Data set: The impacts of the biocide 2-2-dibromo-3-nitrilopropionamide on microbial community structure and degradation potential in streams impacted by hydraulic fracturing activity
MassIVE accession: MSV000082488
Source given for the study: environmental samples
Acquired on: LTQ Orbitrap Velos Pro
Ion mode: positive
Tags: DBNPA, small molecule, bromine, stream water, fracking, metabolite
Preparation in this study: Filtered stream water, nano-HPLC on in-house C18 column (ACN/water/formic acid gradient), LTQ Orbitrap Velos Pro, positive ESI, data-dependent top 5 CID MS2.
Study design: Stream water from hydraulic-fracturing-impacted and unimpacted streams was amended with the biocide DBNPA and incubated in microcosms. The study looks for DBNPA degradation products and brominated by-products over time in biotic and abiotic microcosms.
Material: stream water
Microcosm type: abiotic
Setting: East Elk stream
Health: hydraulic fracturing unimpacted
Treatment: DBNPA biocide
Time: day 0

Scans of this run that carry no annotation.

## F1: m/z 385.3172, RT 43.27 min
198.148 [0.06]; 226.144 [0.11]; 227.176 [0.07]; 234.179 [0.05]; 240.160 [0.16]; 241.155 [0.18]; 244.202 [0.04]; 255.171 [0.07]; 258.181 [0.14]; 327.221 [0.06]; 334.728 [0.31]; 335.198 [0.07]; 335.229 [0.13]; 337.212 [0.07]; 350.067 [0.04]; 350.207 [0.10]; 353.207 [1.00]; 354.238 [0.09]; 357.710 [0.13]; 362.770 [0.08]; 366.715 [0.35]; 367.093 [0.04]; 367.187 [0.08]; 367.221 [0.41]; 367.240 [0.15]; 367.273 [0.08]; 368.077 [0.35]; 368.219 [0.29]; 368.254 [0.45]; 369.218 [0.11]; 375.292 [0.04]; 375.763 [0.10]; 375.796 [0.07]; 376.271 [0.21]; 376.744 [0.20]; 376.773 [0.11]

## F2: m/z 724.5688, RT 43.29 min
337.212 [0.09]; 498.367 [0.08]; 580.407 [0.09]; 581.392 [0.08]; 608.402 [0.13]; 662.451 [0.05]; 663.477 [0.05]; 680.460 [0.08]; 681.492 [0.14]; 689.462 [0.14]; 707.470 [1.00]; 708.453 [0.04]

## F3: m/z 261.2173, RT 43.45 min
114.091 [0.16]; 115.095 [0.17]; 216.123 [0.05]; 217.107 [0.05]; 225.124 [0.04]; 226.108 [0.04]; 229.164 [0.14]; 243.142 [1.00]; 243.170 [0.06]; 244.118 [0.19]; 244.144 [0.46]

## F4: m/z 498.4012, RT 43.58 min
244.203 [0.06]; 255.171 [0.05]; 336.230 [0.05]; 337.213 [0.20]; 353.256 [0.06]; 354.240 [0.24]; 355.224 [0.14]; 372.250 [0.05]; 372.287 [0.06]; 382.235 [0.08]; 481.305 [0.19]; 481.340 [1.00]; 482.288 [0.07]; 482.323 [0.39]

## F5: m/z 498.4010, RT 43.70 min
337.213 [0.07]; 354.241 [0.05]; 453.345 [1.00]; 480.309 [0.10]; 481.341 [0.20]

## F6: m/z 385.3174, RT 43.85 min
128.071 [0.04]; 210.149 [0.05]; 224.128 [0.06]; 226.144 [0.19]; 227.176 [0.06]; 234.177 [0.08]; 240.160 [0.15]; 241.155 [0.22]; 242.139 [0.16]; 244.202 [0.07]; 254.175 [0.85]; 255.171 [0.13]; 258.181 [0.21]; 258.218 [0.06]; 334.727 [0.27]; 335.196 [0.09]; 335.229 [0.16]; 337.213 [0.09]; 350.207 [0.10]; 353.207 [1.00]; 354.240 [0.13]; 362.770 [0.12]; 363.273 [0.05]; 366.715 [0.20]; 367.093 [0.08]; 367.186 [0.14]; 367.220 [0.34]; 367.238 [0.17]; 367.254 [0.08]; 367.274 [0.11]; 368.077 [0.38]; 368.218 [0.35]; 368.254 [0.61]; 375.294 [0.07]; 376.271 [0.25]; 376.770 [0.07]

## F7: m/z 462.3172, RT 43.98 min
117.060 [0.06]; 191.772 [0.05]; 209.165 [0.07]; 210.148 [0.07]; 210.189 [0.05]; 223.906 [0.05]; 245.185 [0.06]; 251.941 [0.05]; 280.035 [0.05]; 285.226 [0.05]; 332.668 [0.05]; 337.211 [0.07]; 340.259 [0.11]; 347.095 [0.09]; 355.223 [0.12]; 389.815 [0.08]; 390.287 [0.12]; 395.278 [0.16]; 395.780 [0.15]; 397.276 [0.07]; 398.799 [0.08]; 403.295 [0.07]; 403.791 [0.43]; 404.281 [0.18]; 404.785 [0.15]; 417.256 [0.12]; 417.679 [0.06]; 442.694 [0.05]; 444.812 [0.09]; 452.812 [0.55]; 452.835 [0.57]; 453.301 [0.22]; 453.325 [0.58]; 453.347 [0.60]; 453.816 [1.00]; 454.319 [0.42]

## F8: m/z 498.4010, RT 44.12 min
255.172 [0.06]; 302.209 [0.06]; 337.214 [0.22]; 354.240 [0.15]; 355.224 [0.14]; 371.267 [0.06]; 372.253 [0.05]; 382.236 [0.11]; 391.745 [0.11]; 412.245 [0.06]; 454.349 [0.07]; 481.305 [0.29]; 481.341 [1.00]; 482.288 [0.11]; 482.324 [0.35]

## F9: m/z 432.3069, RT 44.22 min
190.123 [0.06]; 208.953 [0.08]; 209.165 [0.11]; 210.148 [0.09]; 210.950 [0.13]; 224.128 [0.06]; 256.154 [0.04]; 305.224 [0.05]; 307.236 [0.07]; 318.922 [0.05]; 320.919 [1.00]; 322.916 [0.64]; 323.919 [0.07]; 334.213 [0.09]; 336.228 [0.31]; 358.117 [0.04]; 360.275 [0.11]; 360.775 [0.06]; 388.070 [0.18]; 414.873 [0.06]; 415.306 [0.21]; 416.290 [0.06]; 423.807 [0.18]; 424.308 [0.09]

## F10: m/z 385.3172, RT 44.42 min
241.155 [0.04]; 258.181 [0.04]; 298.176 [0.05]; 312.228 [0.13]; 312.729 [0.05]; 334.727 [0.05]; 353.207 [0.19]; 367.220 [0.06]; 368.077 [0.05]; 368.218 [0.07]; 368.254 [0.11]; 375.760 [1.00]; 376.261 [0.40]

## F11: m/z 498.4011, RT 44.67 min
255.170 [0.10]; 272.197 [0.05]; 337.212 [0.29]; 354.239 [0.19]; 355.223 [0.23]; 368.254 [0.05]; 371.265 [0.08]; 372.249 [0.07]; 382.233 [0.15]; 391.743 [0.08]; 392.246 [0.06]; 454.346 [0.08]; 471.353 [0.06]; 481.302 [0.43]; 481.338 [1.00]; 482.285 [0.11]; 482.318 [0.10]; 482.345 [0.12]

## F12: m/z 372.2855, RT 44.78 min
244.202 [0.07]; 245.186 [0.04]; 336.228 [0.06]; 337.212 [0.39]; 338.216 [0.09]; 354.239 [1.00]; 355.224 [0.54]

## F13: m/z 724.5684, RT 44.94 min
185.779 [0.05]; 190.836 [0.04]; 196.878 [0.05]; 212.038 [0.05]; 229.211 [0.05]; 238.841 [0.05]; 253.135 [0.04]; 270.164 [0.06]; 330.725 [0.04]; 337.208 [0.06]; 397.234 [0.04]; 416.413 [0.04]; 425.765 [0.04]; 430.191 [0.05]; 457.176 [0.05]; 524.117 [0.07]; 535.259 [0.05]; 550.364 [0.05]; 552.640 [0.05]; 582.778 [0.04]; 678.906 [0.06]; 679.411 [0.17]; 679.884 [0.05]; 680.447 [0.06]; 701.429 [1.00]; 701.930 [0.51]; 706.437 [0.14]; 706.492 [0.06]; 706.713 [0.05]; 709.994 [0.05]; 710.041 [0.05]

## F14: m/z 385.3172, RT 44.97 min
169.178 [0.07]; 199.152 [0.09]; 226.144 [0.13]; 227.175 [0.06]; 234.177 [0.08]; 240.159 [0.14]; 241.155 [0.21]; 242.139 [0.07]; 244.202 [0.08]; 254.175 [0.25]; 255.170 [0.12]; 258.181 [0.24]; 258.218 [0.07]; 312.228 [0.07]; 314.712 [0.06]; 315.284 [0.14]; 316.287 [0.25]; 334.728 [0.40]; 335.197 [0.06]; 335.229 [0.12]; 337.212 [0.12]; 350.207 [0.09]; 353.207 [1.00]; 354.240 [0.11]; 362.770 [0.18]; 366.715 [0.10]; 367.188 [0.09]; 367.220 [0.37]; 367.239 [0.18]; 367.273 [0.12]; 368.076 [0.22]; 368.218 [0.42]; 368.254 [0.61]; 375.760 [0.49]; 376.261 [0.14]; 376.271 [0.13]

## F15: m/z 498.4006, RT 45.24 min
255.170 [0.09]; 272.197 [0.05]; 337.212 [0.31]; 354.238 [0.19]; 355.223 [0.19]; 371.265 [0.06]; 372.249 [0.07]; 382.233 [0.17]; 391.742 [0.06]; 454.290 [0.05]; 471.352 [0.06]; 481.302 [0.36]; 481.338 [1.00]; 482.285 [0.12]; 482.318 [0.07]; 482.343 [0.13]

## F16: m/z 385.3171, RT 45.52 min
226.144 [0.12]; 240.160 [0.13]; 241.155 [0.16]; 244.202 [0.06]; 255.171 [0.07]; 258.181 [0.16]; 258.217 [0.04]; 270.170 [0.05]; 334.728 [0.18]; 335.197 [0.05]; 335.229 [0.08]; 337.212 [0.09]; 350.208 [0.07]; 353.207 [1.00]; 354.240 [0.10]; 357.710 [0.05]; 362.770 [0.14]; 363.273 [0.05]; 366.715 [0.21]; 367.093 [0.05]; 367.187 [0.06]; 367.220 [0.24]; 367.238 [0.13]; 367.272 [0.08]; 368.076 [0.26]; 368.219 [0.26]; 368.254 [0.43]; 375.760 [0.30]; 376.273 [0.10]

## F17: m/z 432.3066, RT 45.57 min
190.122 [0.05]; 208.953 [0.16]; 209.165 [0.09]; 210.149 [0.04]; 210.950 [0.18]; 306.254 [0.05]; 318.922 [0.12]; 320.919 [1.00]; 321.922 [0.06]; 322.916 [0.69]; 334.213 [0.07]; 336.228 [0.25]; 360.275 [0.08]; 369.280 [0.05]; 377.056 [0.08]; 404.283 [0.05]; 414.873 [0.04]; 415.082 [0.10]; 415.238 [0.05]; 415.263 [0.05]; 415.306 [0.13]; 416.259 [0.05]; 416.292 [0.07]; 423.807 [0.22]; 424.236 [0.05]; 424.309 [0.09]; 424.812 [0.04]

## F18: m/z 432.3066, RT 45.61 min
115.090 [0.06]; 139.962 [0.04]; 140.102 [0.05]; 168.071 [0.05]; 178.062 [0.04]; 208.954 [0.11]; 210.950 [0.20]; 230.785 [0.05]; 273.788 [0.04]; 305.223 [0.10]; 317.783 [0.05]; 318.923 [0.12]; 319.924 [0.05]; 320.919 [1.00]; 321.922 [0.13]; 322.916 [0.60]; 327.800 [0.05]; 333.205 [0.09]; 336.199 [0.05]; 337.215 [0.08]; 351.216 [0.19]; 352.187 [0.27]; 373.745 [0.11]; 374.246 [0.15]; 386.087 [0.06]; 386.936 [0.06]; 387.090 [0.35]; 404.284 [0.12]; 408.799 [0.06]; 414.081 [0.92]; 414.225 [0.07]; 414.292 [0.12]; 414.877 [0.07]; 415.254 [0.10]; 420.434 [0.06]; 423.807 [0.32]

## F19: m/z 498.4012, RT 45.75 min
255.171 [0.08]; 337.213 [0.27]; 354.240 [0.23]; 355.224 [0.18]; 368.255 [0.04]; 369.219 [0.09]; 371.267 [0.10]; 372.250 [0.08]; 382.235 [0.12]; 391.746 [0.07]; 392.247 [0.04]; 454.292 [0.05]; 454.348 [0.07]; 464.275 [0.05]; 471.354 [0.07]; 481.304 [0.40]; 481.340 [1.00]; 482.288 [0.15]; 482.318 [0.08]; 482.347 [0.13]

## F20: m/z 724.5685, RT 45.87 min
266.181 [0.05]; 307.772 [0.05]; 312.094 [0.06]; 337.213 [0.10]; 348.062 [0.06]; 353.201 [0.06]; 354.237 [0.07]; 355.222 [0.08]; 371.303 [0.07]; 381.800 [0.07]; 423.434 [0.05]; 442.793 [0.07]; 471.354 [0.11]; 481.337 [0.16]; 525.126 [0.09]; 538.321 [0.06]; 555.438 [0.07]; 557.473 [0.05]; 563.382 [0.07]; 571.173 [0.07]; 580.407 [0.27]; 597.437 [0.06]; 680.441 [0.06]; 681.490 [0.12]; 689.457 [0.14]; 697.523 [0.09]; 703.008 [0.07]; 707.468 [1.00]; 707.508 [0.74]; 708.453 [0.13]; 708.497 [0.08]

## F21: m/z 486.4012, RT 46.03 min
210.149 [0.05]; 227.175 [0.05]; 244.202 [0.04]; 245.186 [0.09]; 259.202 [0.04]; 337.212 [0.51]; 338.216 [0.22]; 354.239 [0.09]; 355.223 [0.62]; 356.226 [0.13]; 359.273 [0.06]; 369.238 [0.10]; 450.316 [0.10]; 454.292 [0.08]; 468.305 [1.00]; 469.310 [0.46]

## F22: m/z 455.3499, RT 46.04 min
209.165 [0.22]; 210.149 [0.06]; 210.168 [0.22]; 211.152 [0.05]; 226.191 [0.07]; 227.195 [0.07]; 336.228 [0.08]; 337.232 [0.23]; 418.326 [0.08]; 436.336 [1.00]; 437.339 [0.05]; 455.349 [0.98]

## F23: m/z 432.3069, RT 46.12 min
113.852 [0.04]; 116.156 [0.05]; 121.954 [0.05]; 136.845 [0.05]; 139.056 [0.05]; 165.120 [0.06]; 201.167 [0.05]; 207.783 [0.05]; 208.953 [0.13]; 210.950 [0.13]; 255.102 [0.06]; 273.797 [0.05]; 289.048 [0.05]; 296.922 [0.05]; 314.087 [0.05]; 318.923 [0.10]; 319.925 [0.06]; 320.919 [0.87]; 321.923 [0.08]; 322.916 [0.58]; 333.200 [0.14]; 337.205 [0.10]; 351.216 [0.14]; 369.149 [0.09]; 380.840 [0.06]; 387.091 [0.44]; 414.080 [1.00]; 415.255 [0.07]; 418.306 [0.07]; 423.275 [0.07]; 423.807 [0.07]; 432.306 [0.07]

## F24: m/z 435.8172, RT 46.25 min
209.165 [0.30]; 210.149 [0.20]; 226.191 [0.48]; 228.159 [0.06]; 335.244 [0.07]; 336.228 [1.00]; 417.322 [0.37]

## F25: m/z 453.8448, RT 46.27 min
209.165 [0.10]; 226.191 [0.04]; 336.228 [0.09]; 435.332 [1.00]

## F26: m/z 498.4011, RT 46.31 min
244.202 [0.05]; 255.171 [0.12]; 272.197 [0.06]; 336.228 [0.05]; 337.214 [0.33]; 354.240 [0.21]; 355.224 [0.21]; 368.256 [0.05]; 369.220 [0.05]; 371.268 [0.09]; 372.250 [0.09]; 382.234 [0.17]; 391.745 [0.12]; 454.293 [0.05]; 454.349 [0.10]; 464.276 [0.05]; 471.352 [0.06]; 481.304 [0.50]; 481.340 [1.00]; 481.379 [0.23]; 482.288 [0.19]; 482.319 [0.08]; 482.346 [0.16]

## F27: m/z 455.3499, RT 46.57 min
209.165 [0.23]; 210.149 [0.06]; 210.168 [0.21]; 211.152 [0.05]; 226.191 [0.08]; 227.195 [0.07]; 336.228 [0.08]; 337.232 [0.23]; 418.326 [0.08]; 436.336 [0.91]; 437.339 [0.04]; 455.349 [1.00]

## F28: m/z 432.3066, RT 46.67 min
110.050 [0.05]; 119.106 [0.05]; 209.812 [0.05]; 210.950 [0.10]; 229.166 [0.04]; 229.170 [0.04]; 239.086 [0.06]; 313.357 [0.05]; 318.922 [0.09]; 320.919 [0.49]; 322.916 [0.30]; 334.836 [0.06]; 337.207 [0.06]; 351.203 [0.05]; 351.218 [0.06]; 386.210 [0.07]; 387.090 [0.55]; 400.442 [0.05]; 404.948 [0.05]; 414.080 [1.00]; 415.089 [0.07]; 415.254 [0.07]; 424.433 [0.06]

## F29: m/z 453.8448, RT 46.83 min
209.165 [0.11]; 226.191 [0.05]; 336.228 [0.12]; 435.333 [1.00]

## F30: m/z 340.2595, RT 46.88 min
210.149 [0.27]; 227.176 [0.19]; 228.159 [0.05]; 276.728 [1.00]; 277.230 [0.12]; 323.233 [0.09]; 331.254 [0.64]; 331.756 [0.08]

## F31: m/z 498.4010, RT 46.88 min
255.170 [0.09]; 272.196 [0.04]; 337.212 [0.26]; 354.239 [0.18]; 355.223 [0.18]; 368.234 [0.07]; 369.217 [1.00]; 371.265 [0.09]; 382.234 [0.10]; 391.743 [0.09]; 424.317 [0.06]; 453.338 [0.04]; 454.348 [0.09]; 464.275 [0.04]; 471.352 [0.06]; 481.303 [0.38]; 481.338 [0.78]; 482.279 [0.07]; 482.309 [0.09]; 482.345 [0.09]

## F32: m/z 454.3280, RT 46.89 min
209.165 [0.29]; 210.149 [0.07]; 226.191 [0.10]; 336.228 [0.20]; 417.323 [0.05]; 435.333 [1.00]; 436.337 [0.29]

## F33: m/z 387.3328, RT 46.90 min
337.212 [0.42]; 355.223 [0.32]; 369.238 [1.00]

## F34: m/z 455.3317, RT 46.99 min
209.165 [0.22]; 210.149 [0.11]; 210.168 [0.18]; 226.192 [0.05]; 227.195 [0.05]; 336.228 [0.11]; 337.232 [0.17]; 418.326 [0.05]; 436.337 [1.00]; 437.340 [0.16]; 455.331 [0.16]

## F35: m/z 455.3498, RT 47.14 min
209.165 [0.26]; 210.149 [0.09]; 210.168 [0.23]; 211.152 [0.06]; 226.191 [0.08]; 227.195 [0.07]; 327.284 [0.04]; 336.228 [0.10]; 337.232 [0.25]; 418.326 [0.08]; 436.336 [1.00]; 437.339 [0.10]; 455.350 [0.95]

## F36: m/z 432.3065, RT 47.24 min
320.919 [0.17]; 322.916 [0.12]; 333.201 [0.04]; 369.148 [0.22]; 387.091 [0.21]; 414.080 [1.00]

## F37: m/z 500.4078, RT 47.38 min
210.149 [0.09]; 242.154 [0.05]; 245.186 [0.07]; 255.170 [0.04]; 256.155 [0.06]; 256.173 [0.05]; 259.202 [0.10]; 337.212 [0.48]; 338.216 [0.13]; 354.239 [0.10]; 355.223 [0.34]; 356.227 [0.07]; 368.235 [0.06]; 369.218 [1.00]; 370.220 [0.05]; 372.251 [0.08]; 373.252 [0.05]; 383.237 [0.07]; 468.306 [0.25]; 482.281 [0.21]; 482.322 [0.67]; 482.347 [0.49]; 483.293 [0.09]; 483.319 [0.11]

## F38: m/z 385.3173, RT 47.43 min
128.071 [0.04]; 208.133 [0.04]; 210.149 [0.05]; 226.144 [0.15]; 227.176 [0.06]; 234.177 [0.10]; 240.160 [0.10]; 241.155 [0.26]; 244.202 [0.12]; 255.170 [0.13]; 257.185 [0.05]; 258.181 [0.21]; 258.218 [0.07]; 334.728 [0.38]; 335.196 [0.09]; 335.229 [0.10]; 337.212 [0.13]; 350.208 [0.14]; 353.207 [1.00]; 354.240 [0.15]; 356.226 [0.04]; 362.770 [0.19]; 363.259 [0.12]; 366.714 [0.05]; 367.092 [0.09]; 367.189 [0.09]; 367.219 [0.29]; 367.238 [0.18]; 367.271 [0.17]; 368.076 [0.48]; 368.218 [0.42]; 368.254 [0.73]; 375.760 [0.22]; 376.251 [0.24]; 376.271 [0.18]; 376.756 [0.07]

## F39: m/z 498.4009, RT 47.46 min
242.139 [0.04]; 244.202 [0.05]; 255.170 [0.10]; 337.212 [0.29]; 354.238 [0.23]; 355.223 [0.27]; 369.217 [0.16]; 371.266 [0.09]; 372.250 [0.09]; 382.234 [0.16]; 391.742 [0.06]; 454.347 [0.14]; 464.273 [0.04]; 480.882 [0.05]; 481.302 [0.43]; 481.338 [1.00]; 482.285 [0.17]; 482.321 [0.07]; 482.344 [0.11]; 489.847 [0.07]

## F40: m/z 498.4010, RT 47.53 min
337.211 [0.04]; 453.345 [1.00]; 481.340 [0.14]; 488.845 [0.14]; 489.346 [0.05]
